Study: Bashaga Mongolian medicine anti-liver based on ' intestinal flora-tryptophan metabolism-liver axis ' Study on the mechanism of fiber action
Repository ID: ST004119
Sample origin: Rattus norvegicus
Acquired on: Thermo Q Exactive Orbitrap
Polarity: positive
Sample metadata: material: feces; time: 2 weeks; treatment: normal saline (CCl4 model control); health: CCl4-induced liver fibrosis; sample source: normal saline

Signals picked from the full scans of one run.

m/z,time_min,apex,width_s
584.5614,11.49,3.3e5,23
398.1740,11.49,3.0e5,13
629.4380,11.49,2.8e5,9
385.2564,11.49,2.2e5,47
850.2502,11.49,2.1e5,11
630.4063,11.49,1.9e5,19
584.3589,11.53,1.3e6,9
243.0841,11.53,3.2e5,36
187.1267,11.53,3.0e5,30
182.0093,11.53,2.1e5,39
779.3662,11.53,2.0e5,58
296.1498,11.53,1.6e5,32
589.3134,11.56,7.9e5,9
457.3307,11.56,4.4e5,28
696.5252,11.56,3.8e5,9
409.3103,11.56,2.7e5,19
410.3119,11.56,2.3e5,11
403.7477,11.56,2.2e5,19
429.3734,11.56,2.2e5,21
114.0918,11.60,1.9e6,41
455.3501,11.60,8.0e5,11
360.8572,11.60,3.0e5,32
442.1250,11.60,2.2e5,17
272.1186,11.60,1.7e5,17
447.3471,11.63,1.4e6,38
415.3572,11.63,7.7e5,11
451.3189,11.63,3.2e5,26
716.4420,11.63,2.9e5,28
440.2861,11.63,2.9e5,49
257.1151,11.63,2.5e5,19
461.3621,11.63,2.1e5,21
485.2494,11.63,2.1e5,17
132.1021,11.63,2.0e5,28
443.1835,11.63,1.8e5,21
369.2616,11.63,1.7e5,11
101.0715,11.63,1.7e5,28
261.2214,11.67,5.2e5,8
432.7688,11.67,2.5e5,15
359.2025,11.67,1.9e5,21
281.2478,11.70,1.3e6,11
334.3105,11.70,1.1e6,6
263.2372,11.70,5.5e5,11
165.0912,11.70,5.3e5,13
439.3205,11.70,4.8e5,13
423.3624,11.70,4.8e5,15
297.2424,11.70,4.7e5,13
382.2436,11.70,4.2e5,49
441.3331,11.70,3.6e5,15
855.3722,11.70,3.3e5,13
409.3831,11.70,3.1e5,15
611.1851,11.70,2.7e5,26
217.1049,11.70,2.5e5,43
513.4193,11.70,2.1e5,41
345.7056,11.70,2.0e5,24
350.3419,11.74,1.8e6,6
411.3622,11.74,1.5e6,9
383.3675,11.74,9.6e5,19
130.1544,11.74,9.5e5,49
577.4827,11.74,8.3e5,11
470.2757,11.74,3.7e5,49
556.3119,11.74,2.7e5,28
612.1827,11.74,2.4e5,30
684.2030,11.74,1.9e5,19
138.0175,11.74,1.9e5,13
179.0640,11.74,1.8e5,23
442.3764,11.74,1.7e5,24
476.4102,11.77,4.4e5,9
310.3105,11.77,3.9e5,9
173.0858,11.77,2.6e5,28
465.8209,11.77,2.5e5,17
443.3523,11.81,1.2e6,11
483.3444,11.81,8.8e5,13
399.3989,11.85,4.6e5,28
414.3467,11.85,4.5e5,13
854.1323,11.85,4.1e5,15
186.2220,11.85,3.3e5,72
172.1527,11.85,2.1e5,34
690.4040,11.85,2.1e5,26
103.9559,11.85,1.8e5,28
200.2134,11.85,1.8e5,36
313.1410,11.85,1.7e5,21
619.4907,11.88,6.0e5,9
336.2380,11.88,3.4e5,11
775.4372,11.88,2.9e5,47
443.2975,11.88,2.8e5,28
717.3957,11.88,2.7e5,26
426.2335,11.88,2.5e5,68
855.8720,11.88,2.3e5,13
576.4981,11.88,1.7e5,23
399.3259,11.92,1.3e6,8
256.2636,11.92,1.2e6,9
110.5222,11.92,8.0e5,15
379.2844,11.92,7.4e5,6
545.3231,11.92,4.7e5,9
649.5011,11.92,4.4e5,8
411.3258,11.95,1.3e6,6
201.2353,11.95,9.5e5,32
610.1839,11.95,5.1e5,30
203.1796,11.95,4.7e5,13
622.5041,11.95,2.7e5,26
419.3519,11.99,2.1e6,8
411.3625,11.99,2.0e6,21
423.3234,11.99,1.6e6,8
383.3311,11.99,1.3e6,11
425.3416,11.99,1.3e6,6
454.3417,11.99,1.1e6,8
431.3523,11.99,1.1e6,8
469.3295,11.99,8.1e5,8
424.3271,11.99,8.0e5,11
488.4464,11.99,6.1e5,6
149.1327,11.99,6.1e5,19
653.5325,11.99,5.9e5,17
135.1170,11.99,5.0e5,19
189.1640,11.99,5.0e5,13
587.4669,11.99,4.9e5,53
855.1206,11.99,4.6e5,11
109.1017,11.99,4.0e5,17
245.2261,11.99,3.9e5,15
217.1954,11.99,3.9e5,8
177.1639,11.99,3.7e5,17
537.3954,11.99,3.6e5,13
257.2265,11.99,3.2e5,6
670.3643,11.99,3.0e5,13
701.4805,11.99,2.8e5,30
121.1015,11.99,2.4e5,6
295.2267,11.99,2.4e5,13
313.2737,11.99,2.3e5,17
638.5347,11.99,2.0e5,15
233.2265,11.99,2.0e5,19
671.4852,11.99,2.0e5,26
601.4444,11.99,1.5e5,19
647.4855,12.02,8.0e5,23
319.2634,12.02,3.5e5,15
854.3838,12.02,3.2e5,26
231.2109,12.02,2.7e5,17
232.9799,12.02,2.0e5,43
864.6250,12.02,1.9e5,17
594.4808,12.02,1.9e5,32
373.3741,12.02,1.9e5,11
137.1326,12.02,1.7e5,9
111.5194,12.10,7.9e5,47
219.2110,12.10,4.0e5,17
163.1484,12.10,3.1e5,17
259.2420,12.10,3.0e5,13
432.7689,12.10,3.0e5,17
205.1953,12.10,3.0e5,34
409.3099,12.10,3.0e5,17
833.4796,12.10,2.2e5,9
360.3262,12.13,2.0e6,6
113.0171,12.13,1.6e6,66
100.5105,12.13,7.5e5,51
532.8552,12.13,5.2e5,49
191.1795,12.13,4.3e5,19
409.3836,12.13,4.2e5,9
645.4123,12.13,3.3e5,21
603.3649,12.13,2.5e5,15
382.1861,12.13,2.3e5,19
130.1198,12.13,2.1e5,30
535.4006,12.13,1.6e5,13
118.1230,12.17,1.9e6,122
605.4227,12.17,4.1e5,15
108.5180,12.17,3.0e5,53
200.1615,12.17,2.4e5,21
392.3845,12.17,2.2e5,19
476.2553,12.17,1.9e5,19
507.3678,12.17,1.6e5,30
362.8997,12.20,1.7e6,49
130.1540,12.20,1.3e6,21
397.3469,12.20,1.1e6,9
447.2871,12.20,1.1e6,6
429.3732,12.20,9.9e5,9
425.3054,12.20,9.2e5,6
462.4633,12.20,6.2e5,15
855.3699,12.20,6.1e5,9
110.5222,12.20,5.5e5,21
165.9911,12.20,4.3e5,38
625.4434,12.20,3.9e5,13
517.3715,12.20,3.3e5,28
140.9853,12.20,2.7e5,36
181.9496,12.20,2.7e5,19
782.5670,12.20,2.6e5,34
857.8495,12.20,2.6e5,19
465.1652,12.20,2.4e5,30
641.4756,12.20,2.1e5,15
907.2590,12.20,2.0e5,11
487.3245,12.20,1.7e5,15
658.4724,12.20,1.6e5,17
200.2277,12.24,2.3e6,17
132.0354,12.24,9.5e5,45
201.2351,12.24,9.4e5,13
114.0170,12.24,4.7e5,60
409.3470,12.24,4.4e5,11
133.0331,12.24,3.5e5,32
443.8073,12.24,3.2e5,15
797.0771,12.24,3.1e5,24
185.0078,12.24,2.6e5,13
216.2325,12.24,2.4e5,26
167.9865,12.24,2.0e5,26
302.3057,12.24,2.0e5,19
798.5678,12.24,1.8e5,15
632.3622,12.24,1.8e5,11
628.1948,12.27,1.4e6,6
226.0122,12.27,1.3e6,45
579.4598,12.27,1.3e6,9
447.8775,12.27,8.3e5,49
163.9906,12.27,5.7e5,17
228.0076,12.27,5.6e5,15
142.9913,12.27,4.5e5,15
371.1012,12.27,4.2e5,15
185.9890,12.27,4.0e5,11
855.6230,12.27,3.9e5,9
188.9788,12.27,3.4e5,41
100.9572,12.27,2.5e5,17
617.8326,12.27,2.3e5,47
513.4193,12.27,2.1e5,21
211.0103,12.27,1.8e5,36
203.9713,12.31,1.2e6,41
182.0180,12.31,4.4e5,49
244.9979,12.31,3.9e5,45
145.9807,12.31,3.7e5,51
115.9646,12.31,1.6e5,41
413.3416,12.35,7.7e5,17
138.9955,12.35,3.8e5,24
635.2881,12.35,2.1e5,21
565.2736,12.35,2.0e5,30
385.3467,12.38,1.7e6,11
403.3574,12.38,1.3e6,9
366.2640,12.38,1.3e6,6
439.3187,12.38,6.2e5,17
417.3363,12.38,4.5e5,11
617.4754,12.38,4.1e5,23
389.2488,12.38,3.4e5,11
496.4207,12.38,2.0e5,26
123.1171,12.38,1.7e5,13
423.3623,12.42,2.3e6,13
208.0210,12.42,2.9e5,34
125.0713,12.42,2.5e5,30
499.3734,12.42,2.0e5,13
397.3833,12.45,1.1e6,21
201.2350,12.45,7.8e5,11
112.5201,12.45,7.6e5,28
733.5497,12.45,3.2e5,24
854.8686,12.45,2.9e5,21
798.3196,12.45,2.8e5,21
624.5210,12.45,2.2e5,19
468.3575,12.49,2.3e6,9
312.3263,12.49,1.9e6,8
531.4084,12.49,1.9e6,9
401.3417,12.49,1.6e6,9
165.0913,12.49,1.3e6,11
130.1543,12.49,1.2e6,36
589.4831,12.49,9.6e5,23
628.5514,12.49,9.4e5,9
243.0026,12.49,8.4e5,43
377.3206,12.49,5.6e5,8
485.3599,12.49,4.6e5,11
537.5356,12.49,3.4e5,13
185.9891,12.49,3.3e5,19
417.2095,12.49,3.3e5,34
179.9857,12.49,2.5e5,28
330.3003,12.49,2.2e5,19
303.2725,12.49,2.2e5,17
629.4755,12.52,1.1e6,45
411.3262,12.52,8.1e5,8
584.4220,12.52,5.6e5,23
142.9869,12.52,4.1e5,38
623.5218,12.52,2.3e5,15
717.3961,12.52,2.2e5,17
733.3612,12.52,2.1e5,26
864.6246,12.52,1.7e5,19
286.9066,12.56,6.2e5,26
142.9838,12.56,4.2e5,62
559.5181,12.56,3.7e5,15
409.3829,12.56,3.4e5,13
205.9693,12.56,2.4e5,13
113.5189,12.56,2.3e5,23
200.2019,12.56,1.7e5,30
201.2353,12.59,1.1e6,15
659.4857,12.59,4.4e5,17
614.4471,12.59,2.6e5,19
782.5316,12.59,2.2e5,19
751.3728,12.59,2.0e5,17
277.9222,12.63,1.5e6,53
443.3524,12.63,3.1e5,15
441.3733,12.63,2.8e5,15
110.5220,12.63,2.7e5,15
285.3344,12.63,1.9e5,15
388.2225,12.63,1.7e5,47
284.9110,12.66,1.1e6,32
383.3674,12.66,3.3e5,15
606.4279,12.66,1.9e5,23
799.5588,12.66,1.8e5,15
257.2265,12.66,1.8e5,11
352.3576,12.70,6.5e5,9
402.3482,12.70,3.8e5,11
447.2875,12.70,3.7e5,15
200.1635,12.70,2.3e5,28
146.1541,12.70,2.1e5,28
371.3159,12.74,2.3e6,9
429.3729,12.74,9.0e5,13
439.3190,12.74,4.2e5,13
383.3312,12.74,2.8e5,13
663.4541,12.77,1.2e6,21
615.7897,12.77,2.4e5,15
633.4544,12.77,1.8e5,13
445.8350,12.81,4.7e5,34
109.5221,12.81,2.3e5,13
200.2645,12.81,1.8e5,15
693.3296,12.84,1.8e5,17
677.4817,12.84,1.8e5,9
585.2699,12.88,1.6e6,9
407.3678,12.88,7.7e5,9
110.5222,12.88,7.2e5,15
568.4272,12.91,1.1e6,9
